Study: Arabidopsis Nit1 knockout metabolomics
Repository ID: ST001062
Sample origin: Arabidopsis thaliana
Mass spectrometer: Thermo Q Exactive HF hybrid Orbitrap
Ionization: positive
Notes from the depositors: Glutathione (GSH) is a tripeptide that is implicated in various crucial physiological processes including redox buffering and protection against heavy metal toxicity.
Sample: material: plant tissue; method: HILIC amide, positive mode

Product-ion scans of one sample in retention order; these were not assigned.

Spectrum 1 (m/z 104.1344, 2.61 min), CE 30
Main peaks [> 15 %]: m/z 61.040	104.135
Other peaks [≤ 15 %]: m/z 62.929

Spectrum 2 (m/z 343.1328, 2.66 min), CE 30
Main peaks [> 15 %]: m/z 130.065

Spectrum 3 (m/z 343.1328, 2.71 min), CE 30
Main peaks [> 15 %]: m/z 130.065

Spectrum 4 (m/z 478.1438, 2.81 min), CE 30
Main peaks [> 15 %]: m/z 316.090	478.143

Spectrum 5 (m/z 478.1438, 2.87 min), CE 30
Main peaks [> 15 %]: m/z 316.090	478.143

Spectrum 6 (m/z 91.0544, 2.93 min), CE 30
Main peaks [> 15 %]: m/z 91.054
Other peaks [≤ 15 %]: m/z 65.039

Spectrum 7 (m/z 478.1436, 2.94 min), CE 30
Main peaks [> 15 %]: m/z 316.090	478.143

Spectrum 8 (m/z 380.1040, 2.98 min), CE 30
Main peaks [> 15 %]: m/z 218.051
Other peaks [≤ 15 %]: m/z 203.028

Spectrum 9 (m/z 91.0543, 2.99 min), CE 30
Main peaks [> 15 %]: m/z 65.039	91.054

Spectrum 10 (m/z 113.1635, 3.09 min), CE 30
Main peaks [> 15 %]: m/z 69.137	113.163
Other peaks [≤ 15 %]: m/z 66.116

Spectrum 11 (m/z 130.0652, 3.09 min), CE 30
Main peaks [> 15 %]: m/z 130.065
Other peaks [≤ 15 %]: m/z 57.070	74.097	84.045	103.054

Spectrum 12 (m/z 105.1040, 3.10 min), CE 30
Main peaks [> 15 %]: m/z 60.081	61.084
Other peaks [≤ 15 %]: m/z 58.065	59.069

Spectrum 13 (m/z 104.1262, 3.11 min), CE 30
Main peaks [> 15 %]: m/z 60.081
Other peaks [≤ 15 %]: m/z 58.065

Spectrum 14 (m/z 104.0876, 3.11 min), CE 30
Main peaks [> 15 %]: m/z 60.081
Other peaks [≤ 15 %]: m/z 58.065

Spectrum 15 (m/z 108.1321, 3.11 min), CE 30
Main peaks [> 15 %]: m/z 108.132
Other peaks [≤ 15 %]: m/z 58.065	59.073	60.081	61.087

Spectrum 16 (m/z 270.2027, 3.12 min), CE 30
Main peaks [> 15 %]: m/z 104.107

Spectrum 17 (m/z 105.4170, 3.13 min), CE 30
Main peaks [> 15 %]: m/z 60.081	61.084
Other peaks [≤ 15 %]: m/z 58.066	59.069

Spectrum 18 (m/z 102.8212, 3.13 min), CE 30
Main peaks [> 15 %]: m/z 61.011
Other peaks [≤ 15 %]: m/z 63.004

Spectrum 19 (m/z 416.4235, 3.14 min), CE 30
Main peaks [> 15 %]: m/z 73.938	119.086	120.089	237.148

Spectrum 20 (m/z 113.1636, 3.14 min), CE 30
Main peaks [> 15 %]: m/z 69.137	113.164
Other peaks [≤ 15 %]: m/z 66.116

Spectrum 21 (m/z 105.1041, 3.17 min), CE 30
Main peaks [> 15 %]: m/z 60.081	61.084
Other peaks [≤ 15 %]: m/z 58.066	59.069

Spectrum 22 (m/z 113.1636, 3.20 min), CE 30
Main peaks [> 15 %]: m/z 69.137	113.164
Other peaks [≤ 15 %]: m/z 66.116

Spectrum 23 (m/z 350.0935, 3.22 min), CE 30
Main peaks [> 15 %]: m/z 188.041
Other peaks [≤ 15 %]: m/z 85.029

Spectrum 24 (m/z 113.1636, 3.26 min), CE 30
Main peaks [> 15 %]: m/z 67.054	70.065	93.936	96.081

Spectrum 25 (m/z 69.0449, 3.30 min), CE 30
Main peaks [> 15 %]: m/z 69.045

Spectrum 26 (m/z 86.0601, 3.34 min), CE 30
Main peaks [> 15 %]: m/z 86.060
Other peaks [≤ 15 %]: m/z 53.003

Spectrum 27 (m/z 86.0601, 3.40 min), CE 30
Main peaks [> 15 %]: m/z 86.060

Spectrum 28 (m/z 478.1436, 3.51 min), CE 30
Main peaks [> 15 %]: m/z 316.090	478.143

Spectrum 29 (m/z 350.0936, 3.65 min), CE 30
Main peaks [> 15 %]: m/z 188.040
Other peaks [≤ 15 %]: m/z 85.029

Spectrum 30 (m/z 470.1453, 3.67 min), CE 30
Main peaks [> 15 %]: m/z 130.065
Other peaks [≤ 15 %]: m/z 213.758

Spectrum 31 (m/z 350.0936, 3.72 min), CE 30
Main peaks [> 15 %]: m/z 188.041
Other peaks [≤ 15 %]: m/z 85.028

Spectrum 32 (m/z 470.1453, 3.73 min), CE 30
Main peaks [> 15 %]: m/z 130.065

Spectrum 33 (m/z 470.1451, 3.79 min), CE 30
Main peaks [> 15 %]: m/z 130.065

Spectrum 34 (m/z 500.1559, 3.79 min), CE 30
Main peaks [> 15 %]: m/z 160.076

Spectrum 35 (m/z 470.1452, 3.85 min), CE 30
Main peaks [> 15 %]: m/z 130.065

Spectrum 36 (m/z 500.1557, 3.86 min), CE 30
Main peaks [> 15 %]: m/z 160.076

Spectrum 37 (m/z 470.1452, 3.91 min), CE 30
Main peaks [> 15 %]: m/z 130.065

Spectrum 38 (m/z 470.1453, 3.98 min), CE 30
Main peaks [> 15 %]: m/z 130.065

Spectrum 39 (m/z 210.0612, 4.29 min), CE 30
Main peaks [> 15 %]: m/z 95.049	141.001	210.060
Other peaks [≤ 15 %]: m/z 105.044

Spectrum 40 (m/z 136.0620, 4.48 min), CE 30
Main peaks [> 15 %]: m/z 136.062
Other peaks [≤ 15 %]: m/z 119.035

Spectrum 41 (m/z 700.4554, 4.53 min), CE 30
Main peaks [> 15 %]: m/z 184.074
Other peaks [≤ 15 %]: m/z 86.097	125.000	700.455

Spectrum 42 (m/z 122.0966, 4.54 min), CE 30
Main peaks [> 15 %]: m/z 122.097
Other peaks [≤ 15 %]: m/z 79.054

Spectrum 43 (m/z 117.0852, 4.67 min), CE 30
Main peaks [> 15 %]: m/z 117.085
Other peaks [≤ 15 %]: m/z 75.063	89.090	107.101

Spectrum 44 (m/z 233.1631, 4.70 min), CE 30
Main peaks [> 15 %]: m/z 117.085

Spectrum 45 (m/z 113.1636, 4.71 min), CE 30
Main peaks [> 15 %]: m/z 64.963	70.065	80.062	96.081

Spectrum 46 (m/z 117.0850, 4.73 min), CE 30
Main peaks [> 15 %]: m/z 117.085
Other peaks [≤ 15 %]: m/z 75.063	89.090	107.101

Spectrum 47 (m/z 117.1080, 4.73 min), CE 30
Main peaks [> 15 %]: m/z 89.090
Other peaks [≤ 15 %]: m/z 75.063	107.101

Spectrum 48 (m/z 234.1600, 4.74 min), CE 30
Main peaks [> 15 %]: m/z 117.085	118.089

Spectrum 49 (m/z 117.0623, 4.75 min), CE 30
Main peaks [> 15 %]: m/z 89.090
Other peaks [≤ 15 %]: m/z 75.063

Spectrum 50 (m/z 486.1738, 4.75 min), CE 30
Main peaks [> 15 %]: m/z 117.085
Other peaks [≤ 15 %]: m/z 212.903	214.180

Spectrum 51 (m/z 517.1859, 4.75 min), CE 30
Main peaks [> 15 %]: m/z 117.085
Other peaks [≤ 15 %]: m/z 147.068

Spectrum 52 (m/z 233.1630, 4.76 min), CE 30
Main peaks [> 15 %]: m/z 117.085

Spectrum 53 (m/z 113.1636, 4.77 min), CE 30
Main peaks [> 15 %]: m/z 69.137	113.164
Other peaks [≤ 15 %]: m/z 66.116

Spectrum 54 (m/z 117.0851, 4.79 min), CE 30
Main peaks [> 15 %]: m/z 117.085
Other peaks [≤ 15 %]: m/z 64.062	75.063	89.090

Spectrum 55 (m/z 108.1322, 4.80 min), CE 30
Main peaks [> 15 %]: m/z 108.132
Other peaks [≤ 15 %]: m/z 58.066	60.081	61.087

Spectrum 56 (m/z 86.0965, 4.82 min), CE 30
Main peaks [> 15 %]: m/z 86.097
Other peaks [≤ 15 %]: m/z 69.070

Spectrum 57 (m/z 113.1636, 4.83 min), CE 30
Main peaks [> 15 %]: m/z 69.137	113.164
Other peaks [≤ 15 %]: m/z 66.116

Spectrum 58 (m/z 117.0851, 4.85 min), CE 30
Main peaks [> 15 %]: m/z 117.085
Other peaks [≤ 15 %]: m/z 75.063	89.090	107.101

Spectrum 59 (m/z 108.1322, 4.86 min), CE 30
Main peaks [> 15 %]: m/z 108.132
Other peaks [≤ 15 %]: m/z 58.065	59.073	60.081	61.087

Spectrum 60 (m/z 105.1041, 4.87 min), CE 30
Main peaks [> 15 %]: m/z 60.081	61.084
Other peaks [≤ 15 %]: m/z 58.065	59.069

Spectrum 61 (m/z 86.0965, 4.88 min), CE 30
Main peaks [> 15 %]: m/z 86.096
Other peaks [≤ 15 %]: m/z 69.070

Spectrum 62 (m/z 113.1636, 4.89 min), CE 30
Main peaks [> 15 %]: m/z 69.137	113.164
Other peaks [≤ 15 %]: m/z 66.116

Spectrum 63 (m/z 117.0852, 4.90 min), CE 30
Main peaks [> 15 %]: m/z 117.085
Other peaks [≤ 15 %]: m/z 75.063	89.090	107.101
